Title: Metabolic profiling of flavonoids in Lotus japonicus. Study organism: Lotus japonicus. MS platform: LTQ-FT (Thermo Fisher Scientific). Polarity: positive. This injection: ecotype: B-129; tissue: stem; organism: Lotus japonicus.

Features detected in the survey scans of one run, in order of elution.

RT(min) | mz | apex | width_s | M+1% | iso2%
35.87 | 492.244 | 1.1e4 | 9 | - | -
35.89 | 611.233 | 1.3e4 | 9 | 38 | -
35.91 | 760.302 | 2.2e4 | 9 | 34 | -
35.91 | 765.257 | 1.1e4 | 10 | 49 | -
35.91 | 711.213 | 1.0e4 | 8 | 38 | -
35.92 | 837.242 | 1.5e4 | 11 | 37 | -
35.92 | 512.234 | 1.1e4 | 10 | - | -
35.94 | 815.260 | 1.9e4 | 10 | 34 | -
35.96 | 832.286 | 3.4e4 | 12 | 41 | 10
35.96 | 533.202 | 2.4e4 | 9 | 33 | -
35.96 | 573.194 | 1.9e4 | 9 | 27 | -
35.96 | 380.032 | 1.4e4 | 276 | - | -
35.96 | 495.207 | 9.8e3 | 9 | - | -
35.97 | 568.239 | 3.4e4 | 10 | 34 | -
35.97 | 725.155 | 2.1e4 | 8 | 27 | -
36.01 | 343.090 | 1.4e4 | 12 | - | -
36.02 | 308.116 | 2.2e4 | 9 | 16 | -
36.02 | 413.631 | 1.3e4 | 11 | 42 | -
36.06 | 249.206 | 2.1e4 | 59 | - | -
36.06 | 309.998 | 1.8e4 | 30 | - | -
36.06 | 433.113 | 1.1e4 | 13 | - | -
36.09 | 308.000 | 2.0e4 | 20 | - | -
36.09 | 308.117 | 1.5e4 | 9 | - | -
36.13 | 733.158 | 3.2e4 | 10 | 30 | -
36.13 | 355.589 | 1.6e4 | 8 | 27 | -
36.14 | 857.270 | 3.4e4 | 12 | 41 | 13
36.14 | 743.239 | 1.5e4 | 10 | - | -
36.14 | 973.333 | 1.1e4 | 6 | 54 | -
36.14 | 796.290 | 1.1e4 | 11 | 29 | -
36.14 | 741.186 | 9.2e3 | 9 | - | -
36.17 | 805.152 | 1.4e4 | 8 | 45 | 57
36.17 | 405.154 | 1.3e4 | 10 | 22 | -
36.17 | 380.129 | 1.1e4 | 10 | 28 | -
36.17 | 357.118 | 1.0e4 | 12 | 30 | -
36.17 | 387.144 | 9.7e3 | 8 | - | -
36.17 | 382.611 | 9.5e3 | 6 | 28 | -
36.17 | 635.233 | 8.9e3 | 8 | - | -
36.19 | 380.133 | 2.6e4 | 10 | 23 | -
36.19 | 235.180 | 2.1e4 | 5 | - | -
36.19 | 797.158 | 1.7e4 | 9 | 34 | -
36.19 | 1118.721 | 1.4e4 | 85 | - | -
36.19 | 565.155 | 1.3e4 | 9 | 29 | -
36.19 | 380.635 | 9.2e3 | 8 | - | -
36.19 | 479.118 | 8.9e3 | 9 | - | -
36.22 | 677.205 | 1.4e4 | 9 | 27 | -
36.24 | 252.086 | 1.2e4 | 7 | - | -
36.24 | 672.249 | 9.4e3 | 9 | - | -
36.27 | 376.038 | 3.6e4 | 29 | - | -
36.27 | 308.000 | 1.8e4 | 13 | - | -
36.27 | 492.234 | 9.9e3 | 5 | - | -
36.27 | 304.641 | 9.1e3 | 48 | - | -
36.29 | 271.188 | 2.9e4 | 5 | 14 | -
36.29 | 763.241 | 9.8e3 | 9 | - | -
36.29 | 726.296 | 9.7e3 | 6 | - | -
36.30 | 758.286 | 2.2e4 | 9 | 26 | -
36.30 | 475.217 | 1.7e4 | 11 | 22 | -
36.30 | 457.207 | 1.4e4 | 9 | 25 | -
36.30 | 519.241 | 1.2e4 | 12 | 25 | -
36.33 | 965.255 | 1.2e4 | 8 | 50 | -
36.37 | 271.188 | 2.7e4 | 7 | - | -
36.37 | 327.107 | 1.8e4 | 4 | - | -
36.39 | 681.276 | 1.7e4 | 11 | - | -
36.39 | 624.192 | 1.0e4 | 18 | 40 | -
36.40 | 686.265 | 8.8e3 | 8 | - | -
36.45 | 761.226 | 3.2e4 | 9 | 45 | -
36.45 | 327.107 | 2.2e4 | 8 | 17 | -
36.45 | 609.267 | 1.5e4 | 265 | - | -
36.45 | 518.213 | 1.1e4 | 8 | 41 | -
36.47 | 726.260 | 1.8e4 | 9 | 39 | -
36.47 | 589.191 | 1.3e4 | 9 | 36 | -
36.47 | 731.216 | 1.0e4 | 9 | 40 | -
36.47 | 684.249 | 9.3e3 | 10 | 26 | -
36.49 | 309.998 | 1.7e4 | 13 | - | -
36.51 | 249.206 | 1.9e4 | 5 | - | -
36.51 | 1165.526 | 1.6e4 | 8 | 60 | -
36.52 | 235.180 | 2.5e4 | 20 | - | -
36.54 | 271.188 | 2.8e4 | 7 | - | -
36.54 | 809.247 | 1.6e4 | 10 | 32 | -
36.55 | 804.291 | 2.1e4 | 10 | 46 | -
36.55 | 681.166 | 1.3e4 | 10 | 34 | -
36.57 | 711.213 | 1.3e4 | 8 | 46 | -
36.57 | 699.287 | 8.6e3 | 12 | 37 | -
36.59 | 949.260 | 1.2e4 | 10 | 57 | -
36.59 | 304.641 | 8.7e3 | 15 | - | -
36.60 | 1027.365 | 1.5e4 | 11 | 54 | -
36.62 | 477.197 | 3.6e4 | 9 | 22 | -
36.62 | 495.207 | 3.0e4 | 8 | 22 | -
36.62 | 308.000 | 1.9e4 | 6 | 14 | -
36.64 | 979.270 | 2.6e4 | 8 | 53 | 16
36.65 | 271.188 | 3.3e4 | 7 | - | -
36.65 | 235.180 | 2.2e4 | 8 | - | -
36.65 | 1001.253 | 9.1e3 | 7 | 43 | -
36.67 | 249.206 | 1.9e4 | 12 | - | -
36.68 | 566.237 | 1.2e4 | 8 | - | -
36.70 | 271.188 | 3.0e4 | 7 | 20 | -
36.70 | 715.143 | 1.9e4 | 8 | 30 | -
36.72 | 1177.310 | 3.1e4 | 15 | - | -
36.72 | 1211.252 | 2.9e4 | 17 | - | -
36.72 | 235.180 | 2.7e4 | 9 | - | -
36.72 | 434.109 | 1.4e4 | 6 | - | -
36.72 | 590.161 | 1.2e4 | 15 | - | -
36.72 | 1073.189 | 1.1e4 | 11 | - | -
36.72 | 725.134 | 8.8e3 | 20 | - | -
36.73 | 1219.247 | 2.5e4 | 17 | 64 | 80
36.73 | 589.659 | 2.0e4 | 16 | 37 | -
36.73 | 1465.388 | 1.9e4 | 14 | - | -
36.73 | 216.555 | 1.5e4 | 7 | - | -
36.73 | 1466.894 | 1.5e4 | 13 | - | -
36.73 | 577.080 | 1.3e4 | 7 | 36 | 55
36.75 | 602.156 | 3.6e4 | 20 | 17 | -
36.75 | 216.556 | 3.3e4 | 10 | - | -
36.75 | 1466.392 | 2.8e4 | 12 | - | -
36.75 | 579.201 | 1.6e4 | 14 | 56 | 25
36.75 | 861.245 | 9.5e3 | 7 | - | -
36.75 | 589.650 | 8.8e3 | 15 | 62 | -
36.77 | 579.132 | 1.8e4 | 12 | - | -
36.77 | 433.102 | 1.4e4 | 14 | - | -
36.77 | 1182.323 | 1.3e4 | 16 | - | -
36.77 | 480.984 | 8.8e3 | 14 | - | -
36.78 | 812.990 | 2.1e4 | 14 | - | -
36.78 | 287.055 | 2.0e4 | 7 | - | -
36.78 | 665.207 | 1.2e4 | 23 | - | -
36.78 | 1303.392 | 9.0e3 | 10 | - | -
36.80 | 1017.345 | 2.5e4 | 8 | 42 | -
36.80 | 362.615 | 2.1e4 | 9 | 36 | -
36.80 | 362.611 | 1.2e4 | 8 | 64 | -
36.80 | 820.979 | 1.1e4 | 13 | - | -
36.80 | 478.987 | 1.0e4 | 17 | - | -
36.81 | 216.557 | 3.3e4 | 11 | 21 | -
36.81 | 309.998 | 2.1e4 | 26 | - | -
36.81 | 290.588 | 1.7e4 | 9 | 23 | -
36.81 | 1163.404 | 1.1e4 | 7 | 72 | -
36.83 | 271.188 | 2.1e4 | 4 | - | -
36.83 | 1325.373 | 1.4e4 | 8 | - | -
36.83 | 579.209 | 8.9e3 | 10 | - | -
36.86 | 308.001 | 1.9e4 | 10 | - | -
36.87 | 1465.891 | 3.0e4 | 13 | - | -
36.87 | 818.307 | 1.8e4 | 11 | 64 | -
36.87 | 249.206 | 1.7e4 | 5 | - | -
36.87 | 1212.256 | 1.5e4 | 18 | 57 | -
36.87 | 674.130 | 1.4e4 | 17 | 28 | -
36.87 | 889.177 | 9.9e3 | 8 | - | -
36.89 | 271.188 | 3.3e4 | 4 | - | -
36.89 | 1176.307 | 3.1e4 | 15 | - | -
36.89 | 235.180 | 2.7e4 | 10 | 22 | -
36.89 | 956.338 | 1.7e4 | 7 | 30 | -
36.89 | 888.730 | 1.2e4 | 9 | - | -
36.89 | 601.140 | 1.1e4 | 21 | 37 | -
36.91 | 579.189 | 3.0e4 | 3 | - | -
36.91 | 618.658 | 2.3e4 | 18 | 65 | -
36.91 | 216.558 | 1.0e4 | 10 | - | -
36.91 | 598.144 | 8.7e3 | 10 | - | -
36.92 | 723.137 | 1.8e4 | 14 | 33 | -
36.92 | 619.202 | 1.5e4 | 9 | - | -
36.92 | 1369.400 | 9.5e3 | 6 | - | -
36.94 | 569.085 | 1.6e4 | 21 | 48 | -
36.94 | 482.223 | 1.4e4 | 9 | - | -
36.95 | 271.188 | 3.2e4 | 6 | 17 | -
36.97 | 740.239 | 2.0e4 | 9 | 35 | -
36.97 | 541.189 | 1.2e4 | 11 | - | -
36.99 | 519.207 | 1.7e4 | 9 | - | -
36.99 | 625.155 | 1.2e4 | 9 | - | -
36.99 | 971.242 | 1.1e4 | 7 | - | -
37.00 | 249.206 | 2.1e4 | 10 | - | -
37.00 | 308.000 | 1.9e4 | 7 | 20 | -
37.02 | 536.234 | 1.2e4 | 17 | - | -
37.03 | 607.238 | 2.6e4 | 9 | 35 | 9
37.03 | 647.231 | 2.3e4 | 9 | 27 | -
37.03 | 765.223 | 1.9e4 | 8 | 38 | -
37.03 | 642.275 | 1.7e4 | 8 | 35 | -
37.03 | 589.191 | 1.2e4 | 12 | 38 | -
37.09 | 730.291 | 2.3e4 | 9 | 39 | -
37.09 | 735.247 | 1.2e4 | 9 | 45 | -
37.10 | 249.206 | 1.9e4 | 5 | - | -
37.10 | 919.250 | 1.3e4 | 8 | 43 | -
37.12 | 463.123 | 1.9e4 | 9 | - | -
37.12 | 304.591 | 1.3e4 | 9 | - | -
37.13 | 271.188 | 3.2e4 | 9 | - | -
37.13 | 876.276 | 1.8e4 | 9 | 41 | 9
37.13 | 805.216 | 1.3e4 | 13 | 31 | -
37.15 | 800.260 | 2.4e4 | 13 | 38 | -
37.15 | 631.163 | 1.5e4 | 10 | - | -
37.15 | 1158.383 | 1.2e4 | 10 | 56 | 17
37.17 | 449.178 | 8.8e3 | 10 | - | -
37.19 | 447.129 | 1.7e4 | 8 | 23 | -
37.19 | 786.302 | 1.5e4 | 8 | 33 | -
37.19 | 751.265 | 1.1e4 | 9 | 55 | -
37.19 | 540.947 | 1.0e4 | 34 | - | -
37.20 | 271.188 | 2.9e4 | 8 | - | -
37.20 | 309.997 | 1.8e4 | 9 | - | -
37.22 | 639.192 | 2.7e4 | 9 | 29 | -
37.23 | 249.206 | 1.9e4 | 20 | 17 | -
37.25 | 698.229 | 1.2e4 | 9 | 39 | -
37.25 | 670.234 | 1.2e4 | 12 | - | -
37.25 | 652.281 | 9.8e3 | 12 | 38 | -
37.27 | 1128.373 | 3.1e4 | 10 | 68 | 20
37.27 | 905.168 | 2.7e4 | 9 | 42 | 50
37.27 | 419.170 | 1.7e4 | 10 | 29 | -
37.27 | 540.612 | 1.4e4 | 39 | - | -
37.28 | 843.255 | 2.6e4 | 7 | 37 | -
37.28 | 877.239 | 2.4e4 | 9 | 53 | 16
37.28 | 881.200 | 1.6e4 | 9 | 37 | -
37.28 | 401.159 | 1.5e4 | 10 | 22 | -
37.28 | 432.619 | 9.6e3 | 9 | 43 | -
37.28 | 643.370 | 9.5e3 | 8 | 97 | -
37.28 | 304.641 | 8.8e3 | 48 | - | -
37.28 | 909.164 | 8.6e3 | 8 | - | -
37.30 | 430.141 | 2.5e4 | 9 | 38 | -
37.30 | 430.136 | 1.2e4 | 9 | 83 | -
37.39 | 271.188 | 3.0e4 | 25 | - | -
37.40 | 449.108 | 3.7e4 | 13 | 26 | -
37.40 | 564.207 | 1.3e4 | 10 | 31 | -
37.40 | 637.270 | 8.9e3 | 9 | - | -
37.42 | 518.213 | 2.4e4 | 10 | 24 | -
37.42 | 359.131 | 1.1e4 | 5 | - | -
37.43 | 235.180 | 2.2e4 | 16 | 23 | -
37.43 | 400.607 | 9.5e3 | 13 | - | -
37.43 | 805.153 | 9.4e3 | 12 | - | -
37.45 | 240.413 | 3.0e4 | 11 | 37 | -
37.45 | 1347.517 | 2.7e4 | 11 | 78 | 36
37.47 | 380.614 | 3.2e4 | 11 | 34 | -
37.47 | 1267.595 | 3.0e4 | 18 | 59 | 25
37.47 | 801.158 | 2.7e4 | 12 | 41 | 51
37.47 | 777.201 | 2.6e4 | 11 | - | -
37.47 | 240.410 | 2.6e4 | 10 | 34 | -
37.47 | 309.998 | 2.0e4 | 22 | - | -
37.47 | 758.218 | 1.9e4 | 7 | 71 | -
37.47 | 359.131 | 1.9e4 | 13 | - | -
37.47 | 380.610 | 1.6e4 | 10 | 70 | -
37.47 | 1195.386 | 1.2e4 | 8 | 68 | -
37.47 | 1165.375 | 1.1e4 | 9 | 67 | -
37.47 | 294.597 | 9.6e3 | 9 | 36 | -
37.47 | 294.596 | 8.7e3 | 11 | 40 | -
37.48 | 240.414 | 3.7e4 | 7 | 31 | -
37.48 | 354.176 | 3.5e4 | 12 | - | -
37.48 | 240.411 | 2.9e4 | 11 | 38 | -
37.48 | 252.093 | 2.5e4 | 10 | 36 | -
37.48 | 361.116 | 2.2e4 | 11 | 35 | -
37.48 | 252.091 | 2.0e4 | 12 | 44 | -
37.48 | 252.090 | 2.0e4 | 10 | 41 | -
37.48 | 589.179 | 1.9e4 | 10 | - | -
37.48 | 681.277 | 1.6e4 | 10 | 53 | -
37.48 | 378.634 | 1.6e4 | 11 | 29 | -
37.48 | 899.311 | 1.6e4 | 8 | 53 | -
37.48 | 747.256 | 1.3e4 | 8 | 70 | -
37.48 | 749.213 | 1.1e4 | 8 | 87 | -
37.48 | 738.237 | 1.0e4 | 13 | 46 | -
37.48 | 1129.304 | 9.1e3 | 8 | 54 | -
37.48 | 1113.332 | 8.7e3 | 7 | - | -
37.50 | 793.164 | 3.7e4 | 10 | 44 | -
37.50 | 252.093 | 2.7e4 | 10 | 33 | -
37.50 | 691.223 | 2.5e4 | 11 | 41 | -
37.50 | 249.206 | 1.9e4 | 4 | - | -
37.50 | 541.171 | 1.7e4 | 11 | 38 | -
37.50 | 559.170 | 1.6e4 | 10 | 35 | -
37.50 | 357.118 | 1.3e4 | 12 | - | -
37.51 | 1179.533 | 1.5e4 | 14 | 107 | -
37.51 | 778.205 | 1.0e4 | 12 | - | -
37.53 | 689.279 | 2.1e4 | 10 | - | -
37.53 | 846.266 | 1.0e4 | 9 | - | -
37.55 | 1128.373 | 1.3e4 | 9 | - | -
37.55 | 487.075 | 1.1e4 | 6 | - | -
37.56 | 303.050 | 3.5e4 | 5 | - | -
37.56 | 1257.258 | 1.8e4 | 8 | 70 | 29
37.56 | 1185.328 | 1.3e4 | 7 | 50 | -
37.56 | 1265.252 | 1.3e4 | 9 | 88 | 72
37.56 | 621.147 | 1.1e4 | 7 | 91 | -
37.58 | 1241.285 | 1.1e4 | 9 | - | -
37.58 | 333.649 | 1.0e4 | 9 | 43 | -
37.58 | 855.163 | 1.0e4 | 9 | - | -
37.59 | 817.989 | 9.0e3 | 17 | - | -
37.59 | 953.154 | 8.7e3 | 22 | - | -
37.59 | 823.226 | 8.6e3 | 7 | - | -
37.61 | 929.198 | 1.7e4 | 7 | 51 | -
37.61 | 665.282 | 1.7e4 | 9 | - | -
37.61 | 233.053 | 1.5e4 | 10 | - | -
37.61 | 683.292 | 1.1e4 | 13 | 42 | -
37.61 | 948.171 | 1.0e4 | 8 | - | -
37.63 | 1073.375 | 1.6e4 | 25 | - | -
37.63 | 590.183 | 9.9e3 | 16 | - | -
37.63 | 954.187 | 9.8e3 | 6 | - | -
37.64 | 308.001 | 2.1e4 | 56 | 19 | 80
37.64 | 487.076 | 1.8e4 | 26 | 29 | -
37.64 | 585.229 | 1.5e4 | 9 | - | -
37.66 | 948.672 | 9.1e3 | 8 | - | -
37.69 | 635.197 | 1.6e4 | 12 | 34 | -
37.72 | 758.286 | 2.2e4 | 8 | 34 | -
37.72 | 670.234 | 1.7e4 | 10 | - | -
37.72 | 609.218 | 1.3e4 | 10 | 41 | -
37.72 | 830.271 | 1.2e4 | 9 | 49 | -
37.72 | 726.260 | 1.1e4 | 7 | - | -
37.72 | 763.242 | 1.1e4 | 9 | 28 | -
37.72 | 675.189 | 9.5e3 | 9 | - | -
37.72 | 829.149 | 9.5e3 | 11 | 42 | -
37.74 | 327.107 | 1.2e4 | 6 | - | -
37.76 | 1205.354 | 1.0e4 | 8 | 62 | -
37.80 | 233.053 | 2.0e4 | 7 | - | -
37.80 | 1327.352 | 1.6e4 | 13 | 70 | -
37.82 | 983.338 | 2.0e4 | 8 | 43 | -
37.82 | 995.107 | 1.9e4 | 11 | - | -
37.82 | 475.590 | 1.9e4 | 12 | 45 | -
37.82 | 1180.217 | 1.3e4 | 6 | 78 | -
37.82 | 812.990 | 1.2e4 | 19 | - | -
37.82 | 983.083 | 9.6e3 | 10 | 40 | -
37.82 | 930.200 | 9.2e3 | 8 | - | -
37.84 | 948.171 | 3.1e4 | 9 | 77 | -
37.84 | 235.180 | 2.2e4 | 8 | - | -
37.84 | 1447.209 | 1.5e4 | 8 | 82 | 30
37.84 | 904.711 | 1.4e4 | 9 | - | -
37.84 | 1367.283 | 1.2e4 | 9 | - | -
37.84 | 475.584 | 9.7e3 | 13 | 40 | -
37.85 | 1359.289 | 2.3e4 | 12 | 57 | 27
37.85 | 303.046 | 1.5e4 | 6 | - | -
37.85 | 674.130 | 9.7e3 | 16 | - | -
37.85 | 492.564 | 9.0e3 | 9 | - | -
37.87 | 951.147 | 2.5e4 | 14 | 47 | -
37.87 | 249.206 | 2.2e4 | 18 | - | -
37.87 | 996.109 | 9.8e3 | 10 | - | -
37.88 | 420.634 | 3.0e4 | 14 | 40 | -
37.88 | 484.076 | 2.2e4 | 24 | 55 | -
37.88 | 1133.333 | 1.7e4 | 10 | 49 | -
37.88 | 280.429 | 1.7e4 | 12 | 47 | -
37.88 | 431.629 | 1.0e4 | 15 | 45 | -
37.88 | 503.058 | 9.5e3 | 20 | - | -
37.88 | 1074.378 | 9.4e3 | 15 | - | -
37.90 | 686.265 | 2.6e4 | 11 | 36 | -
37.90 | 904.210 | 1.8e4 | 11 | - | -
37.90 | 280.427 | 1.4e4 | 15 | 56 | -
37.90 | 280.424 | 1.2e4 | 14 | 40 | -
37.90 | 233.051 | 1.1e4 | 5 | - | -
37.90 | 492.063 | 1.0e4 | 13 | - | -
37.90 | 669.239 | 1.0e4 | 9 | - | -
37.95 | 773.250 | 3.6e4 | 8 | 37 | -
37.95 | 790.276 | 1.9e4 | 9 | 44 | -
37.95 | 672.163 | 1.1e4 | 14 | - | -
37.95 | 605.186 | 1.1e4 | 9 | - | -
37.96 | 795.232 | 1.1e4 | 8 | - | -
37.98 | 732.328 | 1.6e4 | 6 | 26 | -
37.98 | 333.649 | 9.4e3 | 12 | 34 | -
38.01 | 271.188 | 3.1e4 | 19 | - | -
38.03 | 689.279 | 1.3e4 | 11 | 43 | -
38.05 | 309.998 | 2.1e4 | 23 | - | -
38.05 | 249.206 | 2.0e4 | 7 | - | -
38.05 | 726.260 | 1.2e4 | 7 | 33 | -
38.05 | 1267.594 | 1.2e4 | 9 | 58 | -
38.06 | 235.180 | 2.5e4 | 17 | - | -
38.06 | 1297.605 | 2.5e4 | 14 | 68 | 29
38.06 | 670.291 | 9.4e3 | 12 | - | -
38.06 | 1135.552 | 9.2e3 | 13 | 64 | -
38.10 | 1319.586 | 9.2e3 | 9 | 54 | -
38.11 | 665.281 | 2.9e4 | 10 | 35 | -
38.11 | 746.307 | 1.2e4 | 13 | - | -
38.11 | 711.270 | 1.1e4 | 12 | - | -
38.13 | 249.206 | 2.1e4 | 3 | - | -
38.13 | 309.998 | 1.8e4 | 10 | - | -
38.15 | 1105.541 | 1.1e4 | 12 | 65 | -
38.18 | 633.399 | 1.8e4 | 8 | - | -
38.18 | 589.191 | 1.5e4 | 13 | - | -
38.18 | 309.601 | 1.0e4 | 12 | 33 | -
38.18 | 1029.323 | 1.0e4 | 9 | 53 | -
38.18 | 327.120 | 1.0e4 | 10 | 29 | -
38.20 | 1143.518 | 3.4e4 | 8 | 63 | 23
38.20 | 249.206 | 2.3e4 | 8 | - | -
38.20 | 827.442 | 1.8e4 | 7 | 41 | -
38.20 | 560.769 | 1.7e4 | 9 | 57 | -
38.20 | 1269.610 | 1.7e4 | 9 | 58 | 33
38.20 | 471.347 | 1.5e4 | 8 | 31 | -
38.23 | 271.188 | 3.4e4 | 32 | - | -
38.26 | 544.223 | 2.1e4 | 9 | 21 | -
38.26 | 549.179 | 8.8e3 | 10 | - | -
38.28 | 540.612 | 1.3e4 | 27 | - | -
38.30 | 670.364 | 1.2e4 | 15 | - | -
38.30 | 1273.438 | 9.1e3 | 9 | 66 | -
38.31 | 249.206 | 2.2e4 | 4 | - | -
38.31 | 853.275 | 1.8e4 | 8 | 79 | -
38.33 | 756.271 | 2.2e4 | 10 | 32 | -
38.33 | 624.192 | 1.5e4 | 10 | - | -
38.33 | 804.268 | 1.2e4 | 8 | 33 | -
38.35 | 691.223 | 1.8e4 | 9 | 39 | -
38.35 | 609.267 | 1.5e4 | 55 | - | -
38.35 | 726.260 | 1.1e4 | 9 | 37 | -
38.35 | 304.641 | 9.3e3 | 77 | 29 | -
38.36 | 721.233 | 1.4e4 | 8 | 31 | -
38.36 | 373.222 | 1.4e4 | 11 | - | -
38.36 | 413.214 | 1.3e4 | 8 | - | -
38.36 | 650.265 | 1.1e4 | 9 | - | -
38.36 | 803.439 | 1.1e4 | 6 | - | -
38.40 | 740.239 | 1.9e4 | 10 | 36 | -
38.43 | 249.206 | 2.2e4 | 11 | 21 | -
38.43 | 750.278 | 1.2e4 | 10 | 41 | -
38.44 | 242.120 | 2.1e4 | 11 | 17 | -
38.44 | 995.329 | 1.1e4 | 9 | 42 | 50
38.44 | 494.172 | 9.5e3 | 8 | - | -
38.44 | 533.220 | 9.1e3 | 5 | - | -
38.46 | 235.180 | 2.7e4 | 9 | 15 | -
38.46 | 309.998 | 2.4e4 | 27 | 18 | 37
38.46 | 634.289 | 1.1e4 | 9 | - | -
38.46 | 727.273 | 1.0e4 | 5 | 68 | -
38.46 | 1075.485 | 9.1e3 | 8 | - | -
38.48 | 1153.553 | 1.7e4 | 7 | - | -
